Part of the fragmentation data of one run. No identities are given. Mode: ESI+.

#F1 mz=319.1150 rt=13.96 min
56.9630/16; 58.0180/13; 81.0960/20; 83.0010/18; 89.1190/15
91.0190/41; 93.0900/21; 99.0161/100; 105.0411/21; 107.0291/30
109.1370/35; 119.0290/18; 121.0551/54; 123.0680/22; 135.1101/20
147.1201/14; 149.1061/49; 150.9880/13; 161.0610/14; 163.0680/15
165.0311/34; 171.1041/19; 174.9911/20; 191.2060/13; 192.9111/13
217.1460/30; 225.1910/15; 241.0780/21; 245.2010/14; 255.1580/24
259.0861/41; 261.2301/20; 271.3130/77; 273.2360/36; 301.1820/80
301.8420/15

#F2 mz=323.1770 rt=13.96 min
57.0001/44; 66.9150/16; 68.9781/18; 71.0360/20; 80.9930/39
83.0680/33; 95.1000/38; 98.9880/49; 107.0240/21; 109.1280/31
119.0270/14; 121.1020/46; 122.9771/58; 125.0890/14; 133.1070/39
135.1350/15; 137.1161/25; 147.0440/16; 149.0621/25; 161.0621/17
165.0610/17; 199.2490/17; 200.0660/58; 201.0921/25; 211.0090/27
213.1451/30; 221.0101/16; 231.0900/17; 235.1750/14; 249.0541/25
263.1200/24; 267.0950/100; 277.1460/20; 287.3350/15; 295.2580/20
305.1340/62

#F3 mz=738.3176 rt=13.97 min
81.0000/3; 88.1081/12; 111.0981/4; 122.9570/5; 142.0000/100
143.0481/32; 160.9270/4; 164.9270/4; 179.9591/4; 184.0460/5
201.9821/5; 224.9410/4; 254.9720/4; 281.0040/4; 294.1631/3
335.1880/4; 348.3721/5; 369.0080/5; 402.1730/4; 403.1620/3
419.3700/4; 445.1070/5; 449.2460/7; 458.2610/4; 527.3621/6
535.9350/3; 542.2000/11; 560.1910/3; 561.3750/4; 568.1631/5
627.4340/4; 652.1791/3; 673.0110/4; 682.8580/6; 721.0660/6
722.3850/4

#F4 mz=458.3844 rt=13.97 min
56.9520/9; 80.9800/11; 88.1160/16; 102.1121/10; 108.9910/17
119.0820/70; 120.0970/13; 123.0260/17; 127.1450/100; 133.0480/24
135.0410/11; 139.0990/10; 153.0870/16; 158.9651/9; 160.9220/10
162.0631/12; 181.1170/53; 185.0591/19; 199.2010/23; 202.2310/9
203.0800/40; 217.0651/7; 221.0091/11; 233.1750/11; 238.7821/7
307.1660/8; 310.9021/7; 323.2250/8; 380.0081/7; 387.3591/13
398.0751/12; 405.3050/7; 422.0511/9; 423.2640/12; 430.3040/8
440.3050/10

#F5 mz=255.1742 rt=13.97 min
54.9481/4; 57.0201/10; 58.0500/3; 59.9340/2; 69.0400/3
71.0170/2; 81.0880/5; 81.9671/3; 82.9690/6; 88.0331/7
89.1120/4; 92.9250/2; 95.1051/4; 97.0681/2; 98.9841/2
111.0950/2; 119.1490/100; 120.9750/3; 144.0481/2; 157.1010/3
158.0390/6; 183.1381/2; 186.0460/2; 196.0630/5; 198.9840/3
200.1520/23; 214.0130/5; 238.1321/5

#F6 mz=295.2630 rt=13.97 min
56.9571/14; 72.9800/20; 81.0560/3; 83.0620/3; 84.9481/4
91.0220/23; 95.0480/4; 100.9670/2; 109.1210/3; 121.0601/2
123.0960/4; 131.0470/2; 133.0521/6; 137.0350/4; 161.1021/3
165.0320/4; 179.0551/3; 193.1270/7; 221.1660/7; 222.0850/3
225.0430/100; 226.9641/15; 239.0820/4; 249.2560/5; 253.1380/3
267.0960/2; 277.2260/5

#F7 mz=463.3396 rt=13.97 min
58.9970/3; 73.0091/16; 90.9360/15; 105.0170/3; 119.0991/6
133.0680/3; 148.9330/12; 166.9751/14; 224.9770/7; 226.1470/4
234.2640/3; 241.2630/4; 255.1741/6; 271.1841/3; 281.0420/5
299.1560/27; 309.3450/3; 311.1920/9; 325.1891/3; 325.7621/3
339.1601/12; 341.0081/6; 342.1030/22; 353.2261/7; 354.1510/29
355.1700/44; 355.8760/3; 358.8320/23; 359.3110/7; 360.0511/100
389.1470/5; 427.4660/4; 429.0921/4; 430.1381/57; 445.5190/6
446.0540/5

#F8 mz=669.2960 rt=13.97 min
83.9030/6; 106.9910/7; 119.1380/6; 157.1761/8; 180.8410/9
202.8641/6; 227.0190/18; 234.9410/6; 241.1651/7; 255.1631/6
282.9520/8; 291.6990/6; 297.1170/6; 301.1760/13; 313.1200/21
331.0420/15; 335.2750/9; 355.0410/8; 356.9280/8; 357.2370/6
363.3040/7; 365.1520/8; 367.0970/8; 369.1900/75; 383.1390/24
449.1431/10; 449.5120/6; 465.0861/6; 539.0540/26; 553.6700/7
567.7720/7; 595.1420/50; 611.2681/6; 613.0450/8; 613.4010/29
651.2870/100

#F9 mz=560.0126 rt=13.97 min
85.0800/32; 99.0630/25; 104.0221/90; 119.1301/100; 123.0010/30
151.0181/25; 155.0650/26; 161.0420/64; 184.1371/64; 201.9910/38
214.9731/37; 231.1091/43; 280.9101/55; 303.1390/30; 346.0420/50
356.0810/56; 357.2040/26; 377.3090/26; 381.2190/26; 385.2450/32
392.1521/33; 397.7071/48; 412.9321/30; 419.2281/55; 432.3520/27
438.1450/25; 442.2090/33; 461.9901/34; 480.0720/25; 486.1120/28
493.5760/37; 516.0120/45; 518.0730/45; 528.1480/53; 542.0110/27
542.3840/58

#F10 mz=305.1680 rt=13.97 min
54.9680/4; 57.0030/5; 67.0360/4; 68.9670/5; 71.0980/3
79.0120/3; 81.0070/8; 92.9640/3; 95.0980/8; 107.0890/3
109.1001/5; 112.1380/3; 119.1401/3; 121.1360/5; 123.1380/4
133.0120/4; 135.0580/8; 137.0480/2; 147.0190/4; 150.9221/2
160.8920/3; 163.0580/4; 163.9980/71; 164.9850/100; 175.1201/2
189.1090/3; 197.0960/3; 199.1820/42; 203.1550/2; 217.1440/3
245.2460/3; 249.0830/2; 259.0920/4; 269.1780/3; 286.9370/3
287.2900/5

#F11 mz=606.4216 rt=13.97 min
86.9540/17; 89.0950/100; 115.0951/5; 119.0120/6; 121.0330/15
133.0910/87; 135.0780/7; 147.0070/11; 151.0630/6; 160.9840/4
163.1020/8; 165.0670/25; 174.8330/4; 175.1720/10; 177.0421/36
191.1621/4; 209.0660/5; 211.0391/11; 219.2140/38; 221.1160/6
233.1461/5; 245.1981/15; 261.0990/4; 263.2400/89; 289.2840/4
307.0600/13; 307.3820/4; 336.0871/7; 351.2141/4; 363.2931/6
462.7180/4; 491.3571/12; 553.1780/4; 570.2070/4; 575.4171/6
589.4401/42

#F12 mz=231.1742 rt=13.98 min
56.9531/79; 79.0360/7; 81.0211/17; 83.0320/15; 91.0910/15
93.0350/11; 97.0570/22; 101.0220/7; 102.0570/7; 105.1240/58
107.0881/29; 109.1020/26; 117.0920/8; 119.0321/34; 121.0990/20
123.0670/13; 128.9641/8; 131.1530/21; 133.0701/60; 135.0761/22
143.0040/12; 144.9570/18; 146.1310/8; 147.0690/33; 149.0510/20
157.0450/20; 159.0421/7; 160.9841/100; 171.0431/20; 172.9841/12
175.0580/63; 184.9870/11; 187.0760/10; 189.1400/17; 203.2190/7
213.0600/21

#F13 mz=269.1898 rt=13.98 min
54.9450/38; 56.9610/25; 66.9810/5; 68.9921/29; 71.0611/13
79.0280/4; 81.0551/18; 83.1161/18; 85.0850/10; 93.0550/5
95.1300/15; 99.0981/100; 108.9891/23; 111.1241/11; 121.0910/12
123.0690/18; 125.1040/7; 127.0910/5; 135.0480/11; 137.1650/10
149.0700/7; 153.0880/4; 156.9720/4; 163.0650/6; 169.0911/5
171.0170/4; 177.1750/4; 191.1481/4; 195.1821/4; 208.9590/5
213.0511/10; 223.2560/4; 226.9590/4; 233.2461/3; 241.1600/4
251.2350/7

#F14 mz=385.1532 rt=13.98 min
73.0011/22; 73.9610/35; 74.9890/12; 83.0040/9; 90.9990/29
95.1071/14; 121.0770/11; 123.0471/15; 149.0170/37; 151.0410/13
164.9620/10; 166.9840/21; 168.9340/16; 175.0740/13; 220.9930/25
223.1160/42; 225.0750/59; 225.9740/29; 227.0660/100; 229.0230/30
239.0370/23; 239.8320/10; 241.1210/49; 246.0831/11; 273.0471/11
297.1390/16; 298.0741/16; 299.1071/34; 301.0710/43; 313.0650/11
314.1000/10; 330.8890/28; 331.1990/30; 341.0930/15; 351.2381/14
369.1181/19

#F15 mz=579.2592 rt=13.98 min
72.9910/3; 105.0360/2; 111.0671/5; 119.0861/12; 120.0800/2
133.0140/100; 136.0380/3; 157.0190/3; 210.1811/2; 240.8181/3
242.8180/2; 243.1360/5; 279.2580/9; 280.0590/4; 281.1951/2
317.0640/3; 361.2170/5; 398.0031/3; 411.1330/7; 469.0590/2
519.3490/6; 525.3750/2; 528.0080/2; 561.4371/7

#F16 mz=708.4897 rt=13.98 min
87.0520/21; 105.0461/5; 133.1160/100; 135.1260/5; 147.0991/9
149.1080/10; 164.9430/20; 166.0620/8; 172.9230/5; 177.2290/15
191.0760/8; 195.1361/5; 226.2111/5; 233.0930/16; 269.9071/5
275.1461/6; 277.2661/57; 279.1000/5; 283.2391/6; 303.2470/5
309.2130/11; 321.3050/15; 354.3750/8; 373.0521/5; 411.4051/6
451.3410/7; 507.2930/6; 545.1450/7; 554.5590/5; 567.0000/5
568.1581/6; 602.0310/5; 651.2590/6; 652.1061/5; 673.3831/8
691.6860/5

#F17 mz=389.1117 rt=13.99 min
56.8940/14; 81.0061/28; 84.1100/14; 91.0291/20; 95.0191/13
102.1240/39; 111.0051/27; 129.9940/22; 135.1591/19; 143.0440/10
144.9370/13; 147.0380/24; 148.9331/31; 163.9810/17; 167.0831/28
169.0010/12; 184.1171/34; 202.0910/60; 222.9971/100; 225.0310/95
226.0611/11; 227.1090/35; 228.9570/10; 234.1570/16; 281.0970/17
283.9910/19; 284.7580/14; 285.2860/11; 299.0960/71; 301.2281/21
302.3421/20; 329.1060/17; 333.1681/30; 347.1250/13; 355.9110/12
371.1390/28

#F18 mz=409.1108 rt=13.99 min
68.9390/13; 70.9431/11; 82.9750/12; 84.9900/10; 89.0320/20
97.0200/10; 101.0371/10; 107.0110/9; 121.0610/20; 123.1080/31
133.1480/10; 148.9780/10; 163.0570/9; 196.9220/12; 202.1221/14
211.2170/10; 229.0340/100; 239.1180/18; 245.0970/9; 247.1210/10
248.0880/10; 250.9381/10; 261.0781/10; 270.8850/61; 271.2130/44
272.9520/11; 284.0240/9; 333.1060/10; 335.2010/20; 349.0430/26
349.3750/19; 353.0110/35; 363.2210/17; 373.2720/10; 381.1450/19
391.1690/26

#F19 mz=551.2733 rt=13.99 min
73.0510/9; 90.9790/6; 136.0700/11; 148.9840/26; 149.9460/12
167.0441/21; 167.9900/8; 221.0720/63; 222.0401/54; 222.9341/4
224.9830/41; 225.9820/26; 226.9530/11; 228.0721/3; 239.0590/100
240.0580/63; 241.0590/3; 282.0870/3; 285.2191/3; 295.1021/23
296.0220/39; 299.1090/26; 300.0530/24; 313.0060/6; 313.3410/3
314.2740/5; 335.2131/4; 354.8781/3; 355.2520/3; 355.9761/10
362.1741/2; 368.9260/11; 369.2640/9; 370.0421/45; 412.0771/3
533.3591/5

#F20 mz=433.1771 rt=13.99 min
68.9361/2; 99.0171/8; 119.0820/100; 120.0540/20; 129.0390/2
135.0491/14; 136.0750/6

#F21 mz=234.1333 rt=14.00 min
44.9020/25; 54.9321/13; 56.9441/40; 59.0050/4; 71.0340/11
83.0010/13; 85.0450/9; 85.9890/5; 94.9460/7; 99.1060/13
101.0410/12; 105.0560/5; 106.9280/4; 111.0511/69; 117.0871/8
122.0971/25; 123.1330/4; 128.9100/15; 135.0341/6; 136.1670/4
147.0300/11; 149.9460/4; 155.1040/85; 163.0971/5; 164.1450/5
172.8110/11; 173.1350/100; 174.9110/4; 178.0550/11; 192.0910/5
199.0421/18; 204.1071/4; 206.0461/7; 216.1430/10; 217.1080/100
219.0201/13

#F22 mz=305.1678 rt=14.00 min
56.9891/6; 68.9490/5; 70.9910/9; 72.9400/16; 80.9350/12
84.1000/6; 84.9731/5; 87.9730/14; 95.0800/7; 99.1141/82
105.1450/5; 119.0271/7; 123.1150/12; 124.9760/7; 135.0640/11
149.1440/6; 163.9930/48; 165.0130/100; 165.9330/43; 175.1080/5
178.1331/5; 182.0271/5; 197.9650/5; 199.0820/5; 200.2181/15
201.8281/8; 227.0700/5; 230.9970/5; 243.0561/5; 244.1420/36
244.9420/7; 250.0210/9; 260.1830/5; 264.1520/6; 288.1310/15
289.2061/6

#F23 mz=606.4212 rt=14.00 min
86.8781/15; 88.9880/100; 115.1211/19; 121.0421/40; 123.0211/25
133.0811/98; 134.1231/21; 135.0571/16; 147.0510/16; 149.0061/41
165.0891/20; 167.0390/34; 184.1090/21; 209.1651/17; 219.1450/16
220.9731/53; 224.9630/87; 226.9291/17; 238.8880/40; 263.2491/42
264.0930/37; 273.1161/18; 295.0440/45; 299.1970/62; 312.9960/13
335.1421/79; 369.0260/15; 389.3491/15; 492.2921/16; 494.9310/21
495.3600/15; 546.5710/17; 551.1600/33; 551.6490/16; 589.4391/19
590.4990/14

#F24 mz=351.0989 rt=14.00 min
54.9500/6; 56.9891/23; 58.0141/9; 58.9941/5; 71.0100/24
81.0471/8; 83.0360/4; 85.0530/28; 89.1030/48; 95.0811/4
99.0570/100; 101.0341/6; 106.9651/4; 109.0410/4; 114.0200/4
121.1010/4; 123.1360/12; 133.0260/29; 134.9221/4; 138.0691/5
143.0530/12; 143.9240/4; 151.0111/5; 156.2060/8; 177.0611/4
195.1500/40; 202.0511/6; 215.9910/3; 228.8780/7; 258.0130/4
282.0280/4; 296.0500/4; 312.7931/5; 333.9820/6; 334.2850/4
335.2150/18

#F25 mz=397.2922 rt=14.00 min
56.9680/4; 71.0830/5; 83.0500/3; 85.0570/8; 89.0850/8
95.1060/2; 104.9910/3; 111.0581/4; 119.1031/100; 122.9420/4
133.0970/16; 135.1301/7; 136.9871/2; 172.9970/2; 197.0531/3
227.1630/3; 233.1330/3; 239.0791/2; 240.0660/5; 295.1161/2
341.2930/3; 351.2030/3; 379.2190/5; 380.4630/3

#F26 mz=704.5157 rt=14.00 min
70.9000/21; 79.0971/9; 80.9310/9; 85.0700/19; 86.9950/18
89.1040/86; 111.0920/7; 113.0570/10; 116.9981/8; 121.0580/7
123.0490/14; 133.0220/100; 135.0061/12; 177.1060/13; 184.1120/10
191.0281/7; 225.0930/8; 284.1130/7; 335.1290/11; 350.0770/6
353.8020/8; 355.9490/9; 377.1530/9; 418.9340/6; 477.3690/10
490.2440/6; 549.2680/7; 562.7731/6; 567.4690/7; 569.6951/7
574.6790/9; 613.4470/6; 619.3440/24; 644.3461/7; 686.1870/11
687.6291/13

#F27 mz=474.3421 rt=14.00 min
55.9350/6; 56.9200/9; 84.0151/15; 88.9830/14; 119.0550/9
121.0450/13; 122.0900/8; 123.1510/17; 133.0280/16; 142.8971/14
165.1080/16; 166.1231/7; 175.0961/7; 176.9350/6; 209.1000/9
216.1770/6; 220.2430/7; 263.1660/6; 264.1330/22; 268.9960/9
283.9590/7; 289.1490/14; 301.1330/6; 307.2641/9; 345.1580/21
358.9901/9; 360.1750/6; 363.1051/70; 371.4010/7; 401.1711/48
404.7390/8; 415.1780/10; 419.1910/100; 419.7490/9; 435.6660/7
457.3050/16

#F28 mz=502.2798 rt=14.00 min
74.0351/2; 88.1070/100; 89.0400/3; 102.1301/7; 105.1150/3
111.0760/2; 135.1470/4; 137.1071/2; 142.9990/4; 168.0750/3
172.9780/2; 180.9070/2; 212.0680/3; 227.0460/3; 241.2010/2
271.1731/3; 284.7690/2; 297.0150/3; 322.7290/2; 360.8231/2
361.2670/8; 395.9561/4; 415.1541/4; 443.1841/4; 484.3721/4
485.2980/3

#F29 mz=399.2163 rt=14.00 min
54.9531/30; 57.0400/80; 58.9590/9; 71.0540/27; 83.0901/48
85.0900/37; 86.0061/5; 99.0200/19; 101.0191/43; 102.0651/7
109.1301/6; 111.0321/30; 119.1220/77; 120.0160/7; 121.0740/5
123.0760/19; 124.9091/9; 129.0210/29; 133.0250/9; 143.0531/33
145.0350/9; 147.0450/12; 184.0211/7; 199.0480/100; 202.0901/16
213.0250/33; 243.0141/7; 255.0100/8; 285.1591/6; 299.2141/32
325.1910/4; 334.8121/6; 343.2711/4; 353.2220/5; 363.4091/5
381.2171/6

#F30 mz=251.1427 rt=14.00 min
56.9561/17; 58.9600/100; 67.0341/4; 68.9960/4; 81.0550/7
83.1040/4; 90.9950/5; 93.1010/4; 95.0060/17; 97.0970/7
98.9680/22; 105.0350/11; 107.0431/4; 109.0930/5; 119.1011/6
119.9570/10; 121.1341/4; 123.1060/5; 133.0600/11; 135.1251/6
137.1541/3; 145.0700/5; 149.0250/34; 152.9960/7; 163.0281/5
167.1260/5; 177.0640/4; 181.1000/4; 191.2190/9; 193.0091/4
195.1060/7; 205.1811/3; 209.1691/7; 215.0080/4; 218.0630/6
233.0520/20

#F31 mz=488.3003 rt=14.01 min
68.8900/3; 81.0110/4; 95.0920/3; 100.0290/4; 102.1160/8
103.0720/3; 108.8470/4; 119.0951/100; 123.1040/6; 125.1180/6
127.0540/10; 133.0210/3; 135.1571/24; 141.9780/4; 161.2011/3
183.9830/4; 205.1481/3; 217.1360/3; 232.8821/4; 257.1741/3
280.9360/4; 281.3260/3; 282.8700/5; 294.3570/4; 326.9540/5
327.3671/5; 335.3990/3; 388.2601/5; 393.3600/5; 410.1711/4
414.1950/4; 429.1560/4; 435.1590/3; 452.4060/5; 453.3621/4
470.1900/4

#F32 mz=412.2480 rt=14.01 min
56.9251/8; 58.9260/3; 71.0800/5; 81.0850/7; 82.9721/9
85.0140/6; 87.0711/6; 88.0190/5; 88.9810/10; 97.1200/4
100.1161/100; 100.9181/3; 102.0510/10; 109.0830/4; 122.9670/7
133.0140/37; 134.0320/4; 135.0530/3; 149.9561/4; 165.0120/4
183.8770/3; 196.8781/6; 198.0601/7; 202.1651/7; 240.9881/7
241.9700/5; 265.0510/5; 280.2141/3; 285.1511/3; 306.2191/14
352.4331/4; 359.0561/6; 370.0760/3; 376.4030/3; 377.3830/9
394.3590/6

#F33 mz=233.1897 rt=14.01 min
44.9120/29; 54.9530/23; 56.9620/88; 58.9390/14; 69.0631/17
71.0571/17; 78.9980/23; 81.0390/20; 84.9621/12; 88.9810/12
91.0260/16; 93.0540/20; 95.0561/24; 105.0570/25; 107.1291/34
109.1180/23; 111.0960/16; 119.0210/22; 121.0780/41; 123.1330/41
132.9360/33; 135.0750/38; 137.0580/12; 147.0440/23; 149.0810/25
159.0980/17; 163.1490/13; 173.0890/33; 175.0031/25; 177.0291/53
187.0941/27; 191.0870/22; 205.0980/14; 215.0810/60; 217.0300/12
218.1071/100

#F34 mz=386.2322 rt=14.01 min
56.9300/15; 73.0490/20; 74.0900/100; 80.9810/7; 85.0411/18
91.0200/43; 94.9770/7; 99.0471/10; 102.1241/7; 119.0660/13
121.1080/12; 133.1290/12; 149.0280/34; 150.0850/14; 165.1110/9
166.9801/23; 167.9691/13; 215.0950/12; 221.1521/27; 222.0800/35
225.0081/72; 226.0810/90; 226.9971/10; 228.0340/15; 239.0880/29
240.0270/41; 271.1471/17; 296.1130/15; 298.9820/13; 299.9380/18
313.0770/20; 314.1230/5; 326.9570/9; 327.3151/7; 333.2300/8
369.1120/9

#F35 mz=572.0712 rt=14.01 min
69.0041/11; 71.0150/13; 73.0360/5; 83.0740/5; 83.9910/4
85.0720/11; 87.0540/6; 89.0780/62; 97.0901/3; 99.0890/8
112.0740/21; 115.0390/15; 117.0590/9; 119.0610/3; 130.0220/100
131.1060/4; 133.0450/55; 141.0680/4; 142.0200/3; 159.1510/4
177.1281/16; 184.1701/7; 202.1321/3; 213.9700/3; 221.0120/9
229.1971/8; 273.1651/12; 294.1530/6; 312.1930/3; 412.4580/5
415.2241/9; 494.9231/5; 514.4470/3; 536.8901/4; 554.2420/4
555.3680/16

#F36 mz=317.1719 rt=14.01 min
55.0070/16; 56.9000/38; 70.9990/24; 81.0460/22; 93.1210/19
95.0941/23; 97.0830/17; 102.0540/55; 106.8840/19; 109.0231/59
111.0510/26; 117.1360/17; 119.0841/25; 120.9991/19; 123.1461/35
133.1040/68; 135.0481/28; 146.8870/22; 155.0461/18; 159.1331/38
163.1390/20; 176.9720/29; 210.9991/21; 215.1080/34; 216.0391/42
217.1630/98; 227.1621/16; 229.0370/32; 239.1111/21; 242.9860/17
253.2920/24; 256.9420/25; 261.2300/29; 270.9760/33; 271.3000/19
299.1240/100

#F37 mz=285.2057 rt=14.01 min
56.9211/97; 67.0451/40; 68.9750/74; 70.9941/48; 81.0280/59
83.0170/32; 84.0200/53; 85.0850/38; 88.0540/30; 97.1021/31
98.9911/71; 109.0700/95; 111.0650/38; 119.0880/25; 120.9830/30
123.0561/58; 125.0100/33; 142.0280/51; 143.0830/39; 144.1131/41
149.0200/28; 151.1140/30; 155.0370/42; 159.9301/65; 160.9990/35
197.0661/35; 201.0190/26; 211.1331/34; 215.9450/26; 225.0450/37
227.0770/28; 229.0240/33; 257.2360/32; 267.0400/100; 268.9960/66
270.9601/42

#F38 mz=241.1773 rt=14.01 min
54.9401/51; 57.0070/100; 67.0270/31; 69.0671/74; 70.9420/47
81.0940/29; 83.0881/63; 85.0810/34; 91.0721/32; 92.0420/22
93.0310/31; 95.0550/53; 97.1260/45; 99.0220/18; 105.0770/27
107.0720/17; 109.0210/45; 111.0151/17; 113.0540/22; 114.0790/15
119.0850/35; 120.1000/91; 121.1141/44; 123.0790/17; 124.9250/17
135.1031/32; 142.9990/13; 149.1950/20; 157.0450/21; 167.0941/15
171.0211/16; 181.0410/22; 185.1920/36; 199.1221/41; 213.1550/25
223.1420/38

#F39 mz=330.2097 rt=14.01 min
56.9220/5; 59.9550/2; 66.9410/2; 71.0201/2; 81.0100/2
82.9990/3; 85.1171/2; 91.0500/100; 95.1071/7; 97.0891/3
98.9711/7; 109.1070/3; 112.9570/3; 119.1311/2; 123.1011/2
137.1620/2; 148.8990/52; 188.0740/6; 201.1870/8; 221.0161/4
223.0430/5; 241.0360/8; 249.1650/3; 269.1570/3; 274.2310/2
277.2850/4; 312.1461/2

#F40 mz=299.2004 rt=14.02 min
55.0210/22; 56.9401/39; 67.0880/10; 69.0270/17; 71.0431/15
73.0230/9; 81.0011/21; 85.0851/9; 95.0751/23; 109.0320/13
111.0311/14; 116.9741/7; 121.0550/9; 123.0140/10; 129.0740/7
133.0890/11; 134.9980/11; 155.0150/14; 159.1201/9; 165.0431/16
173.0981/10; 197.2490/7; 199.1550/9; 211.1500/31; 212.9771/10
221.2100/7; 239.0850/14; 241.2451/7; 243.1450/7; 253.1190/35
256.9800/9; 271.0551/9; 281.1080/100; 281.9660/7; 283.1100/40
284.8600/13

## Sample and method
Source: Homo sapiens
Instrument: Orbitrap Eclipse
Method: MS/MS in quadrupole linear ion trap
Material: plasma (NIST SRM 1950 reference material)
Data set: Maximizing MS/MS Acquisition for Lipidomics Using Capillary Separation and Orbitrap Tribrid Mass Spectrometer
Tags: lipidomics, nanoLC, tribrid instrument
Accession: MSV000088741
